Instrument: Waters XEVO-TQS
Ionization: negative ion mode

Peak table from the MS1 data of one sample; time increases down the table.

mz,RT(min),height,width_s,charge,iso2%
297.994,3.16,1.5e6,18,-,-
310.672,3.19,3.5e6,63,-,-
325.655,3.19,2.7e6,45,-,-
296.137,3.19,2.0e6,24,-,-
154.814,3.23,2.8e6,33,-,-
254.773,3.23,2.5e6,49,-,-
233.194,3.23,2.4e6,18,-,-
254.709,3.23,2.2e6,14,-,-
297.290,3.23,2.0e6,10,-,-
223.845,3.23,2.0e6,27,-,-
254.965,3.26,4.3e6,43,-,-
296.329,3.26,3.7e6,18,-,-
94.553,3.26,3.5e6,120,-,-
338.909,3.26,3.3e6,18,-,-
132.977,3.26,2.7e6,43,-,-
296.201,3.26,2.3e6,12,-,-
283.587,3.26,2.2e6,41,-,-
133.169,3.26,1.9e6,39,-,-
215.200,3.26,1.8e6,27,-,-
215.136,3.30,3.1e6,143,-,-
214.560,3.30,2.9e6,57,-,-
313.874,3.30,2.6e6,37,-,-
297.546,3.30,2.3e6,104,-,-
224.101,3.30,2.2e6,31,-,-
173.321,3.33,3.4e6,169,-,-
134.770,3.33,2.4e6,51,-,-
132.849,3.33,2.1e6,55,-,-
236.075,3.33,1.8e6,33,-,-
312.657,3.33,1.8e6,10,-,-
197.142,3.36,3.3e6,63,-,-
135.154,3.36,2.7e6,57,-,-
234.987,3.36,2.4e6,24,-,-
170.055,3.36,2.3e6,14,-,-
154.942,3.36,2.0e6,53,-,-
134.450,3.36,2.0e6,37,-,-
230.888,3.36,1.7e6,27,-,-
135.410,3.40,2.8e6,71,-,-
311.504,3.40,2.5e6,73,-,-
132.785,3.40,2.2e6,22,-,-
313.681,3.40,2.2e6,27,-,-
126.125,3.40,2.1e6,16,-,-
187.473,3.40,2.1e6,27,-,-
234.410,3.40,2.0e6,10,-,-
230.632,3.40,2.0e6,20,-,-
194.581,3.40,1.9e6,12,-,-
132.657,3.40,1.9e6,20,-,-
189.842,3.40,1.8e6,20,-,-
132.721,3.40,1.7e6,18,-,-
114.662,3.40,1.6e6,22,-,-
324.566,3.40,1.4e6,18,-,-
218.594,3.43,2.0e6,27,-,-
155.006,3.43,1.6e6,27,-,-
310.736,3.47,3.4e6,108,-,-
132.913,3.47,3.0e6,73,-,-
283.715,3.47,2.3e6,22,-,-
123.883,3.47,2.2e6,31,-,-
313.553,3.47,2.1e6,49,-,-
223.973,3.47,2.1e6,18,-,-
314.002,3.47,2.0e6,8,-,-
232.361,3.47,2.0e6,16,-,-
155.134,3.47,1.9e6,22,-,-
255.349,3.50,5.0e6,22,-,-
212.383,3.50,3.6e6,61,-,-
283.203,3.50,3.0e6,53,-,-
208.220,3.50,2.6e6,29,-,-
168.262,3.50,2.2e6,29,-,-
187.729,3.50,1.9e6,14,-,-
292.295,3.53,2.5e6,31,-,-
223.525,3.53,2.4e6,18,-,-
134.706,3.53,2.2e6,24,-,-
312.593,3.53,2.0e6,27,-,-
234.602,3.53,2.0e6,29,-,-
311.568,3.53,2.0e6,35,-,-
297.930,3.53,1.9e6,18,-,-
326.039,3.53,1.7e6,18,-,-
283.459,3.57,2.6e6,112,-,-
146.617,3.57,2.5e6,27,-,-
287.301,3.57,2.4e6,16,-,-
169.799,3.57,1.6e6,41,-,-
194.453,3.60,3.0e6,41,-,-
286.853,3.60,2.7e6,22,-,-
287.237,3.60,2.4e6,31,-,-
295.561,3.60,2.2e6,29,-,-
286.597,3.60,1.8e6,18,-,-
286.661,3.64,3.3e6,24,-,-
287.109,3.64,2.8e6,16,-,-
232.553,3.64,2.4e6,55,-,-
311.632,3.64,1.4e6,16,-,-
287.045,3.67,2.8e6,29,-,-
287.365,3.67,2.6e6,22,-,-
286.981,3.67,2.5e6,43,-,-
283.139,3.67,2.5e6,45,-,-
233.322,3.67,1.7e6,37,-,-
326.167,3.67,1.6e6,16,-,-
94.489,3.70,3.1e6,29,-,-
282.947,3.70,3.0e6,112,-,-
169.927,3.70,2.6e6,80,-,-
339.293,3.70,2.0e6,12,-,-
195.285,3.70,2.0e6,24,-,-
314.258,3.70,1.8e6,33,-,-
94.425,3.70,1.8e6,12,-,-
123.499,3.70,1.7e6,27,-,-
221.924,3.70,1.6e6,33,-,-
339.101,3.74,2.6e6,35,-,-
123.883,3.74,2.6e6,16,-,-
292.359,3.74,2.4e6,12,-,-
214.496,3.74,2.3e6,39,-,-
286.725,3.74,2.3e6,22,-,-
172.873,3.77,5.7e6,94,-,-
286.789,3.77,2.9e6,22,-,-
283.395,3.77,2.7e6,47,-,-
189.650,3.77,2.1e6,27,-,-
283.779,3.77,1.6e6,22,-,-
224.165,3.77,1.3e6,10,-,-
339.037,3.81,2.5e6,51,-,-
124.139,3.81,2.5e6,20,-,-
147.065,3.84,3.6e6,59,-,-
305.037,3.84,2.3e6,14,-,-
295.305,3.84,2.2e6,16,-,-
338.909,3.84,2.1e6,16,-,-
255.541,3.87,3.7e6,63,-,-
170.247,3.87,2.7e6,33,-,-
233.130,3.87,2.4e6,55,-,-
283.011,3.87,2.2e6,14,-,-
172.424,3.87,2.2e6,24,-,-
304.845,3.87,1.5e6,14,-,-
212.319,3.87,1.4e6,18,-,-
233.194,3.87,1.4e6,22,-,-
134.898,3.91,2.5e6,18,-,-
123.755,3.91,2.2e6,27,-,-
311.632,3.91,1.9e6,12,-,-
133.041,3.94,2.7e6,55,-,-
187.857,3.94,2.0e6,24,-,-
114.726,3.94,2.0e6,14,-,-
313.745,3.94,1.9e6,20,-,-
114.918,3.94,1.5e6,18,-,-
155.134,3.98,2.6e6,47,-,-
218.594,4.01,2.5e6,10,-,-
287.109,4.01,2.2e6,18,-,-
125.805,4.01,1.7e6,16,-,-
233.258,4.01,1.5e6,8,-,-
147.258,4.04,2.7e6,43,-,-
339.357,4.04,2.2e6,24,-,-
147.322,4.04,2.1e6,35,-,-
314.002,4.04,1.9e6,12,-,-
114.854,4.04,1.8e6,35,-,-
312.657,4.04,1.5e6,18,-,-
125.740,4.08,2.3e6,59,-,-
195.285,4.08,2.2e6,8,-,-
313.425,4.08,1.7e6,41,-,-
216.801,4.08,1.7e6,22,-,-
219.426,4.11,2.3e6,31,-,-
286.725,4.11,2.1e6,18,-,-
236.267,4.11,2.0e6,14,-,-
286.917,4.11,1.9e6,45,-,-
338.781,4.11,1.8e6,18,-,-
154.814,4.15,2.1e6,22,-,-
234.666,4.15,2.0e6,10,-,-
125.933,4.15,2.0e6,16,-,-
235.051,4.15,1.8e6,37,-,-
208.092,4.18,2.8e6,43,-,-
297.354,4.18,2.0e6,10,-,-
295.369,4.18,1.8e6,20,-,-
163.395,4.18,1.7e6,14,-,-
323.286,4.18,1.6e6,22,-,-
283.139,4.21,2.7e6,47,-,-
324.630,4.21,2.5e6,90,-,-
234.731,4.21,1.8e6,12,-,-
207.580,4.25,3.4e6,53,-,-
208.156,4.25,2.3e6,35,-,-
234.987,4.25,1.8e6,18,-,-
233.450,4.25,1.4e6,20,-,-
283.011,4.28,2.7e6,27,-,-
134.706,4.28,2.2e6,49,-,-
283.651,4.28,2.0e6,45,-,-
297.610,4.28,1.9e6,18,-,-
115.110,4.28,1.5e6,20,-,-
339.165,4.32,2.9e6,71,-,-
311.632,4.32,2.4e6,16,-,-
155.262,4.32,2.4e6,16,-,-
187.921,4.32,2.0e6,22,-,-
126.189,4.32,1.8e6,12,-,-
132.977,4.32,1.8e6,18,-,-
312.977,4.32,1.5e6,24,-,-
132.657,4.35,3.2e6,37,-,-
126.061,4.35,2.7e6,33,-,-
136.947,4.35,1.9e6,29,-,-
216.993,4.35,1.8e6,16,-,-
134.642,4.38,2.5e6,37,-,-
339.229,4.38,2.4e6,20,-,-
232.938,4.38,2.4e6,53,-,-
216.737,4.38,1.9e6,12,-,-
197.270,4.42,2.9e6,41,-,-
205.787,4.45,8.3e6,67,-,-
223.909,4.45,3.8e6,43,-,-
313.681,4.45,2.6e6,63,-,-
134.898,4.45,2.3e6,27,-,-
207.452,4.45,1.9e6,14,-,-
123.627,4.45,1.7e6,27,-,-
115.046,4.45,1.6e6,10,-,-
